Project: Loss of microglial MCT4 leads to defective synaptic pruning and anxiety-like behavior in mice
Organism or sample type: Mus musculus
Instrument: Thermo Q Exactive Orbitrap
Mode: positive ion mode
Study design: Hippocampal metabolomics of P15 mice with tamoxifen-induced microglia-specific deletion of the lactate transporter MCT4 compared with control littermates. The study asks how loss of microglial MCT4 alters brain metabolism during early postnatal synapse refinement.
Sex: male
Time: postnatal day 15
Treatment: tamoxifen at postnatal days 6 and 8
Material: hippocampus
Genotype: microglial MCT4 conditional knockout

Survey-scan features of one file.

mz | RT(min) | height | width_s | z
234.957 | 4.08 | 1.8e6 | 23 | -
110.017 | 4.09 | 9.0e5 | 10 | -
83.060 | 4.09 | 7.0e7 | 3 | 1
143.040 | 4.09 | 4.6e6 | 6 | -
98.512 | 4.10 | 1.7e7 | 3 | -
94.045 | 4.12 | 1.4e6 | 16 | -
90.526 | 4.13 | 5.9e6 | 2 | -
137.988 | 4.13 | 4.2e6 | 6 | 1
98.512 | 4.14 | 1.6e7 | 3 | -
199.988 | 4.14 | 4.9e6 | 12 | 1
76.039 | 4.14 | 2.2e6 | 14 | -
227.983 | 4.14 | 1.0e6 | 11 | -
113.964 | 4.14 | 1.4e7 | 1 | -
171.993 | 4.15 | 2.3e6 | 11 | 1
186.956 | 4.15 | 1.4e6 | 20 | -
104.030 | 4.15 | 1.1e6 | 7 | -
68.993 | 4.16 | 7.7e5 | 1 | -
89.507 | 4.17 | 1.1e7 | 7 | -
98.512 | 4.17 | 1.6e7 | 2 | -
113.964 | 4.17 | 1.4e7 | 2 | -
158.962 | 4.17 | 3.8e6 | 26 | -
218.984 | 4.17 | 8.0e5 | 23 | -
98.512 | 4.19 | 1.6e7 | 3 | -
143.040 | 4.19 | 3.1e6 | 2 | -
102.034 | 4.20 | 4.4e7 | 4 | -
90.526 | 4.21 | 7.9e6 | 1 | -
98.512 | 4.21 | 1.5e7 | 2 | -
83.060 | 4.22 | 3.2e7 | 3 | -
99.531 | 4.23 | 1.7e6 | 8 | -
83.060 | 4.24 | 2.9e7 | 4 | -
102.034 | 4.25 | 3.8e7 | 6 | -
90.526 | 4.25 | 9.0e6 | 1 | -
98.512 | 4.27 | 1.8e7 | 3 | 1
113.964 | 4.27 | 1.5e7 | 6 | -
81.521 | 4.27 | 5.5e6 | 3 | -
109.023 | 4.27 | 3.1e6 | 6 | -
99.531 | 4.27 | 2.2e6 | 2 | -
111.039 | 4.28 | 4.0e6 | 5 | -
81.521 | 4.30 | 5.2e6 | 3 | -
90.526 | 4.31 | 1.3e7 | 4 | -
113.964 | 4.33 | 1.7e7 | 4 | -
83.060 | 4.33 | 1.6e7 | 2 | -
102.034 | 4.34 | 2.5e7 | 2 | -
98.512 | 4.35 | 2.0e7 | 6 | -
111.039 | 4.36 | 3.3e6 | 3 | -
83.061 | 4.36 | 1.5e7 | 2 | -
98.512 | 4.39 | 1.9e7 | 9 | -
109.023 | 4.40 | 1.6e6 | 2 | -
113.964 | 4.40 | 1.7e7 | 3 | -
90.526 | 4.40 | 1.3e7 | 2 | -
159.969 | 4.40 | 2.5e6 | 10 | -
79.018 | 4.42 | 2.5e6 | 7 | -
90.526 | 4.43 | 1.4e7 | 3 | 1
70.013 | 4.43 | 1.4e6 | 11 | -
79.018 | 4.45 | 2.9e6 | 2 | -
159.969 | 4.47 | 3.3e6 | 4 | -
70.013 | 4.47 | 1.8e6 | 3 | -
79.018 | 4.48 | 3.2e6 | 3 | -
102.034 | 4.49 | 1.6e7 | 12 | -
70.013 | 4.49 | 1.7e6 | 3 | -
113.964 | 4.49 | 1.7e7 | 3 | -
81.521 | 4.49 | 3.5e6 | 6 | -
88.023 | 4.51 | 1.1e6 | 9 | -
98.512 | 4.53 | 1.8e7 | 3 | -
79.018 | 4.53 | 3.6e6 | 3 | -
113.964 | 4.55 | 1.7e7 | 3 | -
141.959 | 4.55 | 6.6e6 | 12 | -
159.969 | 4.55 | 4.3e6 | 4 | -
89.507 | 4.55 | 2.5e6 | 2 | -
70.013 | 4.55 | 1.6e6 | 3 | -
83.060 | 4.56 | 6.7e6 | 2 | -
88.023 | 4.56 | 1.3e6 | 3 | -
83.061 | 4.57 | 5.0e6 | 1 | -
70.013 | 4.59 | 1.7e6 | 3 | -
81.521 | 4.60 | 2.7e6 | 2 | -
98.512 | 4.63 | 1.7e7 | 7 | -
79.018 | 4.63 | 4.4e6 | 11 | -
159.969 | 4.64 | 4.7e6 | 4 | -
113.964 | 4.65 | 1.7e7 | 6 | -
81.521 | 4.68 | 2.8e6 | 5 | -
159.969 | 4.69 | 4.7e6 | 4 | -
70.013 | 4.69 | 1.8e6 | 4 | -
89.507 | 4.72 | 2.9e6 | 4 | -
98.512 | 4.73 | 1.7e7 | 4 | -
113.964 | 4.74 | 1.8e7 | 5 | -
102.034 | 4.74 | 1.1e7 | 5 | -
131.974 | 4.74 | 6.7e6 | 30 | -
141.959 | 4.75 | 7.9e6 | 11 | -
159.969 | 4.75 | 4.8e6 | 3 | -
79.018 | 4.75 | 4.0e6 | 11 | -
70.013 | 4.75 | 1.7e6 | 1 | -
90.526 | 4.77 | 1.1e7 | 2 | -
89.507 | 4.80 | 3.1e6 | 2 | -
102.034 | 4.81 | 1.1e7 | 2 | -
113.964 | 4.83 | 1.8e7 | 6 | -
81.521 | 4.83 | 2.6e6 | 2 | -
83.060 | 4.84 | 7.6e6 | 2 | -
102.034 | 4.84 | 1.3e7 | 2 | -
81.521 | 4.84 | 3.3e6 | 4 | -
89.507 | 4.84 | 3.2e6 | 3 | -
